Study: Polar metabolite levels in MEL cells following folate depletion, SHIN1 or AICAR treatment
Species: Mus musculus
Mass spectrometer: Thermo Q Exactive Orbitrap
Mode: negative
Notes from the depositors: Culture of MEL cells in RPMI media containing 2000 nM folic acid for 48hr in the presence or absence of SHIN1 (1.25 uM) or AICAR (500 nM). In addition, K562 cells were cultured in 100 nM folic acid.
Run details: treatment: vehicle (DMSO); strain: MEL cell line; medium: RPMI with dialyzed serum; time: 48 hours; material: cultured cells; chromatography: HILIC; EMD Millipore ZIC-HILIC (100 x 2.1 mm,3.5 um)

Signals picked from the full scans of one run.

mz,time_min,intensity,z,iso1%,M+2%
293.050,8.73,2.0e5,-,-,-
74.025,8.73,1.9e5,-,-,-
419.063,8.73,1.7e5,-,-,-
116.035,8.73,1.6e5,-,-,-
163.061,8.73,1.3e5,-,-,-
238.007,8.73,1.3e5,-,-,-
240.014,8.73,1.2e5,-,-,-
281.248,8.73,1.1e5,-,-,-
204.999,8.73,1.1e5,-,-,-
100.012,8.73,8.5e4,-,-,-
91.022,8.73,8.4e4,-,-,-
114.056,8.77,6.2e5,-,-,-
179.019,8.77,5.9e5,-,-,-
135.024,8.77,5.7e5,-,-,-
313.023,8.77,4.3e5,-,-,-
325.040,8.77,3.0e5,-,-,-
324.046,8.77,2.9e5,-,-,-
157.011,8.77,2.0e5,-,-,-
231.051,8.77,1.8e5,-,-,-
96.977,8.77,1.7e5,-,-,-
353.072,8.77,1.4e5,-,-,-
316.980,8.77,1.4e5,-,-,-
88.012,8.77,1.2e5,-,-,-
297.036,8.77,1.2e5,-,-,-
279.039,8.77,1.2e5,-,-,-
357.030,8.77,9.6e4,-,-,-
130.087,8.77,9.4e4,-,-,-
320.031,8.77,9.1e4,-,-,-
156.002,8.77,7.9e4,-,-,-
123.061,8.81,8.8e5,-,-,-
341.036,8.81,2.5e5,-,-,-
279.068,8.81,2.2e5,-,-,-
393.078,8.81,1.6e5,-,-,-
200.020,8.81,1.2e5,-,-,-
264.072,8.81,1.2e5,-,-,-
188.056,8.81,1.1e5,-,-,-
237.061,8.81,8.8e4,-,-,-
304.048,8.81,8.7e4,-,-,-
163.073,8.85,6.5e5,-,-,-
297.046,8.85,3.8e5,-,-,-
274.056,8.85,3.5e5,-,-,-
331.071,8.85,3.5e5,-,-,-
323.062,8.85,3.3e5,-,-,-
242.030,8.85,3.0e5,-,-,-
308.098,8.85,2.2e5,-,-,-
363.067,8.85,2.1e5,-,-,-
318.064,8.85,1.9e5,-,-,-
411.096,8.85,1.5e5,-,-,-
305.024,8.85,1.5e5,-,-,-
234.061,8.85,1.4e5,-,-,-
220.046,8.85,1.4e5,-,-,-
202.049,8.85,1.4e5,-,-,-
389.065,8.85,1.3e5,-,-,-
223.033,8.85,1.3e5,-,-,-
157.123,8.85,1.2e5,-,-,-
359.071,8.85,1.1e5,-,-,-
175.044,8.85,1.0e5,-,-,-
164.056,8.85,1.0e5,-,-,-
228.014,8.85,9.7e4,-,-,-
401.064,8.85,9.1e4,-,-,-
512.088,8.85,8.8e4,1,36,-
458.154,8.88,4.8e5,-,-,-
218.030,8.88,4.5e5,-,-,-
281.057,8.88,4.5e5,-,-,-
260.040,8.88,2.8e5,-,-,-
337.088,8.88,2.8e5,-,-,-
261.061,8.88,2.7e5,-,-,-
486.109,8.88,2.3e5,-,-,-
123.020,8.88,2.3e5,-,-,-
271.066,8.88,2.2e5,-,-,-
229.035,8.88,2.0e5,-,-,-
291.083,8.88,1.7e5,-,-,-
322.082,8.88,1.6e5,-,-,-
131.035,8.88,1.3e5,-,-,-
123.902,8.88,1.2e5,-,-,-
235.057,8.88,1.2e5,-,-,-
138.019,8.88,1.0e5,-,-,-
294.069,8.88,9.7e4,-,-,-
135.044,8.88,8.5e4,-,-,-
230.030,8.88,7.0e4,-,-,-
211.001,8.92,9.1e5,-,-,-
226.048,8.92,7.4e5,-,-,-
317.032,8.92,6.2e5,1,16,-
242.079,8.92,5.9e5,-,-,-
348.057,8.92,5.3e5,-,-,-
192.988,8.92,5.3e5,-,-,-
392.132,8.92,4.6e5,-,-,-
294.082,8.92,4.1e5,-,-,-
387.153,8.92,4.0e5,-,-,-
367.099,8.92,3.5e5,-,-,-
292.072,8.92,3.5e5,-,-,-
152.996,8.92,3.3e5,-,-,-
374.089,8.92,3.0e5,-,-,-
241.072,8.92,2.9e5,-,-,-
181.027,8.92,2.7e5,-,-,-
125.001,8.92,2.6e5,-,-,-
78.959,8.92,2.3e5,-,-,-
261.025,8.92,1.9e5,-,-,-
316.116,8.92,1.8e5,-,-,-
310.114,8.92,1.5e5,-,-,-
516.120,8.92,1.3e5,1,34,6
282.091,8.92,1.2e5,-,-,-
430.111,8.92,1.2e5,-,-,-
233.066,8.92,1.2e5,-,-,-
135.039,8.92,1.1e5,-,-,-
183.041,8.92,1.0e5,-,-,-
158.009,8.92,9.3e4,-,-,-
155.035,8.92,8.9e4,-,-,-
155.065,8.92,8.5e4,-,-,-
300.085,8.92,8.4e4,-,-,-
168.015,8.92,8.2e4,-,-,-
411.165,8.92,8.0e4,-,-,-
195.051,8.96,5.4e5,-,-,-
422.143,8.96,5.3e5,-,-,-
428.109,8.96,4.3e5,-,-,-
664.118,8.96,3.2e5,-,-,-
215.019,8.96,3.2e5,-,-,-
352.057,8.96,2.5e5,-,-,-
219.070,8.96,2.2e5,-,-,-
96.977,8.96,2.2e5,-,-,-
103.999,8.96,2.0e5,-,-,-
230.019,8.96,1.9e5,-,-,-
170.043,8.96,1.9e5,-,-,-
316.035,8.96,1.8e5,-,-,-
222.061,8.96,1.6e5,-,-,-
301.077,8.96,1.4e5,-,-,-
285.046,8.96,1.3e5,-,-,-
348.074,8.96,1.2e5,-,-,-
170.009,8.96,1.2e5,-,-,-
112.040,8.96,1.2e5,-,-,-
328.116,8.96,1.1e5,-,-,-
513.197,8.96,1.1e5,-,-,-
360.069,8.96,1.1e5,-,-,-
360.106,8.96,1.0e5,-,-,-
167.011,8.96,1.0e5,-,-,-
233.030,8.96,1.0e5,-,-,-
127.999,8.96,1.0e5,-,-,-
101.005,8.96,9.1e4,-,-,-
215.056,8.96,7.9e4,-,-,-
364.069,8.96,7.5e4,-,-,-
91.022,8.96,7.3e4,-,-,-
273.072,9.00,8.8e5,1,12,-
92.047,9.00,5.1e5,-,-,-
353.089,9.00,4.8e5,-,-,-
347.042,9.00,3.8e5,-,-,-
330.027,9.00,3.7e5,-,-,-
89.044,9.00,2.8e5,-,-,-
357.067,9.00,2.5e5,-,-,-
259.045,9.00,1.9e5,-,-,-
248.046,9.00,1.8e5,-,-,-
331.087,9.00,1.6e5,-,-,-
118.998,9.00,1.5e5,-,-,-
337.058,9.00,1.5e5,-,-,-
191.036,9.00,1.4e5,-,-,-
352.093,9.00,1.4e5,-,-,-
346.046,9.00,1.0e5,-,-,-
263.021,9.00,9.1e4,-,-,-
221.030,9.00,9.1e4,-,-,-
332.110,9.00,9.0e4,-,-,-
112.999,9.00,7.7e4,-,-,-
301.067,9.00,7.6e4,-,-,-
228.998,9.03,6.6e5,1,8,-
327.056,9.03,6.6e5,-,-,-
300.016,9.03,5.8e5,1,20,-
365.053,9.03,4.8e5,-,-,-
100.985,9.03,4.7e5,-,-,-
166.054,9.03,4.5e5,-,-,-
113.024,9.03,3.7e5,-,-,-
269.014,9.03,3.6e5,-,-,-
235.045,9.03,3.6e5,-,-,-
381.084,9.03,3.5e5,-,-,-
179.056,9.03,3.3e5,-,-,-
237.124,9.03,1.8e5,-,-,-
378.097,9.03,1.7e5,-,-,-
124.988,9.03,1.6e5,-,-,-
299.020,9.03,1.6e5,-,-,-
322.058,9.03,1.5e5,-,-,-
334.058,9.03,1.3e5,-,-,-
383.064,9.03,1.3e5,-,-,-
149.009,9.03,1.1e5,-,-,-
199.025,9.03,9.3e4,-,-,-
364.056,9.03,9.3e4,-,-,-
442.123,9.03,8.6e4,-,-,-
100.040,9.03,7.5e4,-,-,-
259.009,9.07,8.3e5,1,11,-
323.079,9.07,7.2e5,-,-,-
351.074,9.07,7.2e5,-,-,-
291.035,9.07,6.9e5,1,10,59
262.056,9.07,4.7e5,-,-,-
351.037,9.07,2.3e5,-,-,-
382.550,9.07,2.3e5,-,-,-
288.072,9.07,2.2e5,-,-,-
377.072,9.07,2.2e5,-,-,-
245.041,9.07,2.1e5,-,-,-
302.051,9.07,2.1e5,-,-,-
287.040,9.07,2.0e5,-,-,-
175.036,9.07,1.9e5,-,-,-
352.069,9.07,1.9e5,-,-,-
177.040,9.07,1.9e5,-,-,-
371.046,9.07,1.8e5,-,-,-
349.088,9.07,1.8e5,-,-,-
275.088,9.07,1.6e5,-,-,-
265.056,9.07,1.6e5,-,-,-
171.041,9.07,1.6e5,-,-,-
125.024,9.07,1.5e5,-,-,-
335.061,9.07,1.5e5,-,-,-
353.071,9.07,1.5e5,-,-,-
191.068,9.07,1.4e5,-,-,-
336.074,9.07,1.4e5,-,-,-
295.048,9.07,1.2e5,-,-,-
317.062,9.07,1.2e5,-,-,-
243.027,9.07,1.1e5,-,-,-
320.031,9.07,1.1e5,-,-,-
367.069,9.07,1.0e5,-,-,-
376.052,9.07,9.7e4,-,-,-
336.046,9.07,9.2e4,-,-,-
163.061,9.07,9.2e4,-,-,-
146.075,9.07,8.9e4,-,-,-
238.007,9.07,8.8e4,-,-,-
462.105,9.07,8.7e4,-,-,-
157.014,9.07,8.2e4,-,-,-
117.030,9.07,7.9e4,-,-,-
215.115,9.07,7.3e4,-,-,-
235.026,9.07,7.2e4,-,-,-
349.022,9.07,7.0e4,-,-,-
374.114,9.11,4.6e5,-,-,-
321.027,9.11,4.6e5,-,-,-
435.078,9.11,4.1e5,-,-,-
203.019,9.11,4.0e5,-,-,-
305.051,9.11,3.3e5,-,-,-
223.045,9.11,2.6e5,-,-,-
192.051,9.11,2.4e5,-,-,-
487.084,9.11,2.3e5,-,-,-
204.999,9.11,1.1e5,-,-,-
263.040,9.11,1.1e5,-,-,-
277.056,9.11,9.2e4,-,-,-
334.991,9.11,9.0e4,-,-,-
116.959,9.11,8.5e4,-,-,-
288.035,9.15,9.1e5,-,-,-
245.030,9.15,5.5e5,-,-,-
318.046,9.15,5.5e5,-,-,-
289.056,9.15,4.5e5,-,-,-
207.002,9.15,3.1e5,-,-,-
316.981,9.15,1.6e5,-,-,-
235.057,9.15,1.6e5,-,-,-
377.046,9.15,1.5e5,-,-,-
393.030,9.15,1.4e5,-,-,-
396.078,9.15,1.4e5,-,-,-
389.053,9.15,1.4e5,-,-,-
246.061,9.15,1.4e5,-,-,-
303.035,9.15,1.3e5,-,-,-
437.020,9.15,1.2e5,-,-,-
99.020,9.15,1.1e5,-,-,-
317.015,9.15,1.0e5,-,-,-
321.046,9.15,1.0e5,-,-,-
306.076,9.15,9.9e4,-,-,-
379.033,9.15,8.8e4,-,-,-
270.025,9.15,8.7e4,-,-,-
257.041,9.15,8.4e4,-,-,-
290.051,9.15,8.1e4,-,-,-
139.015,9.15,8.0e4,-,-,-
330.046,9.15,7.9e4,-,-,-
258.025,9.15,7.1e4,-,-,-
173.045,9.15,6.6e4,-,-,-
199.036,9.19,4.4e5,-,-,-
205.035,9.19,3.5e5,-,-,-
277.037,9.19,2.5e5,-,-,-
274.020,9.19,1.7e5,-,-,-
90.971,9.19,1.4e5,-,-,-
221.033,9.19,1.3e5,-,-,-
362.072,9.19,1.3e5,-,-,-
383.047,9.19,1.2e5,-,-,-
258.061,9.19,1.1e5,-,-,-
319.078,9.19,1.0e5,-,-,-
289.067,9.19,1.0e5,-,-,-
135.971,9.19,9.9e4,-,-,-
198.954,9.19,9.6e4,-,-,-
249.061,9.19,8.5e4,-,-,-
112.004,9.19,8.2e4,-,-,-
363.057,9.19,8.1e4,-,-,-
306.046,9.19,8.0e4,-,-,-
336.057,9.19,7.5e4,-,-,-
334.078,9.19,7.3e4,-,-,-
168.043,9.22,2.5e5,-,-,-
361.052,9.22,2.1e5,-,-,-
250.056,9.22,2.1e5,-,-,-
349.059,9.22,1.4e5,-,-,-
362.053,9.22,1.1e5,-,-,-
272.041,9.22,9.9e4,-,-,-
102.056,9.22,9.7e4,-,-,-
333.046,9.22,8.8e4,-,-,-
194.009,9.22,8.2e4,-,-,-
230.030,9.22,7.9e4,-,-,-
244.046,9.22,7.6e4,-,-,-
367.052,9.26,1.0e6,1,13,-
165.019,9.26,9.7e5,1,10,-
318.051,9.26,8.6e5,-,-,-
167.043,9.26,7.7e5,-,-,-
337.041,9.26,6.6e5,1,16,-
311.061,9.26,5.3e5,-,-,-
121.029,9.26,2.9e5,-,-,-
125.035,9.26,2.0e5,-,-,-
226.996,9.26,1.8e5,-,-,-
146.059,9.26,1.7e5,-,-,-
109.040,9.26,1.6e5,-,-,-
119.035,9.26,1.6e5,-,-,-
212.020,9.26,1.4e5,-,-,-
339.057,9.26,1.3e5,-,-,-
236.023,9.26,1.3e5,-,-,-
380.046,9.26,1.1e5,-,-,-
247.093,9.26,1.1e5,-,-,-
394.063,9.26,1.0e5,-,-,-
151.999,9.26,9.7e4,-,-,-
316.067,9.26,9.1e4,-,-,-
246.033,9.26,6.9e4,-,-,-
217.046,9.30,6.1e5,-,-,-
124.007,9.30,5.5e5,-,-,-
307.032,9.30,3.4e5,-,-,-
204.015,9.30,3.0e5,-,-,-
385.062,9.30,2.6e5,-,-,-
364.052,9.30,2.3e5,-,-,-
325.041,9.30,2.0e5,-,-,-
355.051,9.30,1.9e5,-,-,-
189.004,9.30,1.8e5,-,-,-
365.035,9.30,1.8e5,-,-,-
264.072,9.30,1.4e5,-,-,-
343.076,9.30,1.4e5,-,-,-
333.027,9.30,1.2e5,-,-,-
129.038,9.30,1.2e5,-,-,-
684.086,9.30,1.1e5,-,-,-
313.077,9.30,9.0e4,-,-,-
112.999,9.30,6.8e4,-,-,-
73.569,9.34,2.1e5,-,-,-
73.568,9.34,1.9e5,-,-,-
345.027,9.34,1.6e5,-,-,-
140.035,9.34,9.8e4,-,-,-
534.092,9.34,9.2e4,-,-,-
231.062,9.38,1.0e6,-,-,-
838.138,9.38,1.0e6,1,34,-
121.040,9.38,8.5e5,-,-,-
175.018,9.38,7.7e5,-,-,-
197.006,9.38,6.3e5,-,-,-
153.028,9.38,4.4e5,-,-,-
70.029,9.38,4.0e5,-,-,-
373.038,9.38,4.0e5,1,40,-
361.021,9.38,3.4e5,-,-,-
112.988,9.38,3.2e5,-,-,-
329.060,9.38,3.1e5,-,-,-
175.086,9.38,2.8e5,-,-,-
175.012,9.38,2.7e5,-,-,-
200.025,9.38,1.7e5,-,-,-
409.098,9.38,1.5e5,-,-,-
174.962,9.38,1.5e5,-,-,-
350.048,9.38,1.2e5,-,-,-
171.026,9.38,9.9e4,-,-,-
190.035,9.41,8.2e5,-,-,-
118.051,9.41,7.0e5,-,-,-
384.018,9.41,6.4e5,-,-,-
358.046,9.41,6.3e5,-,-,-
127.003,9.41,5.6e5,-,-,-
375.037,9.41,5.0e5,-,-,-
201.021,9.41,4.9e5,-,-,-
114.014,9.41,3.9e5,-,-,-
849.117,9.41,3.1e5,-,-,-
95.025,9.41,2.2e5,-,-,-
132.043,9.41,1.9e5,-,-,-
253.001,9.41,1.9e5,-,-,-
393.048,9.41,1.8e5,-,-,-
344.062,9.41,1.4e5,-,-,-
170.046,9.41,1.3e5,-,-,-
266.088,9.41,1.3e5,-,-,-
418.074,9.41,1.1e5,-,-,-
340.039,9.41,9.3e4,-,-,-
278.998,9.45,1.0e6,-,-,-
134.046,9.45,6.3e5,-,-,-
114.015,9.45,6.2e5,-,-,-
370.022,9.45,5.8e5,-,-,-
332.062,9.45,4.1e5,-,-,-
84.009,9.45,3.8e5,-,-,-
283.057,9.45,2.8e5,-,-,-
383.010,9.45,2.5e5,-,-,-
278.002,9.45,2.2e5,-,-,-
362.013,9.45,2.0e5,-,-,-
185.989,9.45,2.0e5,-,-,-
391.032,9.45,1.4e5,-,-,-
292.067,9.49,4.3e5,-,-,-
115.016,9.49,4.2e5,-,-,-
95.980,9.49,3.5e5,-,-,-
225.984,9.49,2.6e5,-,-,-
132.030,9.49,2.2e5,-,-,-
410.972,9.49,1.8e5,-,-,-
115.999,9.49,1.3e5,-,-,-
241.961,9.49,1.3e5,-,-,-
85.017,9.53,8.8e5,-,-,-
113.012,9.53,8.8e5,-,-,-
98.025,9.53,8.1e5,-,-,-
187.001,9.53,7.3e5,-,-,-
114.024,9.53,6.7e5,-,-,-
188.056,9.53,6.4e5,-,-,-
185.993,9.53,6.3e5,-,-,-
